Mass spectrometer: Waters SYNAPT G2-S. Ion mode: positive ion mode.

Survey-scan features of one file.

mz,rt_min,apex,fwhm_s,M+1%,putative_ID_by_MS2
746.4684,8.50,4.9e4,23,77,
604.9046,8.50,3.6e4,14,-,
490.6331,8.50,3.3e4,23,79,
626.9165,8.50,3.0e4,26,-,
583.3568,8.50,2.9e4,14,93,
768.4812,8.50,2.8e4,26,76,
505.6429,8.50,2.7e4,23,-,
596.3868,8.50,2.4e4,23,-,
598.0325,8.50,1.9e4,23,91,
505.9773,8.50,1.2e4,21,-,
735.4761,8.50,1.1e4,26,-,
567.3667,8.50,1.0e4,26,-,
766.5030,8.50,8.7e3,18,-,
584.3592,8.50,7.7e3,34,-,
596.7140,8.50,7.1e3,21,-,
638.3836,8.50,6.9e3,17,-,
124.9644,8.50,5.9e3,114,-,
829.5101,8.50,5.6e3,42,-,
691.0902,8.50,4.8e3,21,-,
771.4674,8.50,3.9e3,43,-,
568.3378,8.56,6.2e5,21,-,LPC 22:6; C30H50NO7P [M+H]+
563.3558,8.56,1.2e5,13,-,
585.3690,8.56,1.2e5,26,25,
680.4289,8.56,1.1e5,13,75,
702.4422,8.56,8.5e4,21,71,
554.0058,8.56,4.0e4,21,77,
539.3308,8.56,3.9e4,13,79,
677.9511,8.56,3.8e4,13,73,
475.9580,8.56,3.2e4,26,89,
797.5022,8.56,3.2e4,16,-,
568.6809,8.56,2.9e4,30,84,
560.8784,8.56,2.6e4,13,-,
669.4354,8.56,2.1e4,16,-,
819.5155,8.56,2.1e4,26,81,
617.3796,8.56,1.9e4,30,90,
632.0543,8.56,1.9e4,21,85,
691.4492,8.56,1.6e4,18,-,
841.5281,8.56,1.5e4,26,-,
550.3286,8.56,1.4e4,21,-,
646.7292,8.56,1.1e4,35,100,
